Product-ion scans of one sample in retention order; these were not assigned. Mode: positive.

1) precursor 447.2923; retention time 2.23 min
	[58.961] 3.2
	[72.937] 1.7
	[113.964] 6.2
	[115.959] 8.4
	[133.970] 19.6
	[284.244] 1.6
	[292.359] 1.6
	[364.662] 1.9
	[408.291] 1.6
	[447.294] 100.0

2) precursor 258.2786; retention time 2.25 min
	[55.055] 6.0
	[57.070] 5.2
	[69.070] 20.3
	[83.086] 15.1
	[97.101] 13.4
	[142.122] 21.6
	[159.150] 4.3
	[240.269] 100.0
	[241.272] 6.0
	[258.280] 44.6

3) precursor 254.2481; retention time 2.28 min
	[57.070] 3.1
	[58.066] 1.8
	[70.065] 2.4
	[71.086] 1.4
	[72.081] 0.9
	[86.060] 10.7
	[100.076] 27.7
	[109.101] 0.9
	[195.138] 3.9
	[254.248] 100.0

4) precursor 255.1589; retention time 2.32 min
	[57.070] 10.3
	[95.086] 6.4
	[109.101] 20.3
	[137.096] 7.6
	[139.076] 13.4
	[149.133] 12.1
	[151.148] 13.5
	[167.143] 9.2
	[195.138] 100.0
	[255.159] 6.8

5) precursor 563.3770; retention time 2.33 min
	[58.961] 3.8
	[72.938] 3.1
	[113.964] 7.6
	[115.966] 26.9
	[117.959] 2.6
	[117.997] 1.9
	[131.975] 7.1
	[133.969] 32.1
	[151.981] 2.0
	[563.378] 100.0

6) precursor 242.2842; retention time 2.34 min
	[57.070] 22.5
	[71.086] 23.9
	[85.101] 2.0
	[130.159] 10.2
	[242.284] 100.0

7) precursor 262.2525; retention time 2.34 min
	[57.070] 1.9
	[81.070] 1.2
	[93.070] 1.5
	[95.086] 1.7
	[109.101] 1.4
	[178.159] 16.3
	[185.204] 1.2
	[262.253] 100.0

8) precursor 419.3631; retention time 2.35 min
	[105.070] 100.0
	[106.073] 5.8
	[117.070] 33.2
	[118.050] 31.2
	[131.086] 36.2
	[145.101] 19.5
	[355.297] 5.6
	[384.327] 92.5
	[385.330] 7.5
	[401.352] 22.6

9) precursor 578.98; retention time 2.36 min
	[72.937] 11.8
	[90.948] 1.8
	[113.964] 22.7
	[115.959] 47.4
	[117.960] 2.3
	[131.974] 8.5
	[132.973] 1.5
	[133.970] 100.0
	[151.981] 10.2
	[156.986] 9.4

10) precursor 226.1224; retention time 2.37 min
	[69.070] 1.3
	[81.070] 1.0
	[91.054] 100.0
	[92.057] 2.1
	[95.086] 1.8
	[100.112] 1.2
	[109.101] 1.3
	[148.076] 6.9
	[181.101] 9.4
	[226.123] 11.9

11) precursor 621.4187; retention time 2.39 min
	[72.937] 10.4
	[113.964] 22.4
	[115.959] 41.4
	[131.975] 13.3
	[133.970] 100.0
	[151.981] 8.5
	[156.986] 8.0
	[513.902] 2.1
	[537.947] 1.9
	[621.419] 42.6

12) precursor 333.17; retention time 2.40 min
	[69.045] 8.8
	[80.069] 4.7
	[128.938] 5.0
	[133.970] 5.4
	[200.972] 5.0
	[333.167] 100.0

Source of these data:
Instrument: Q Exactive
Run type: blank
Method: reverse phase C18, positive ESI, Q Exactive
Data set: ABX 3D Mouse Plates 1-16
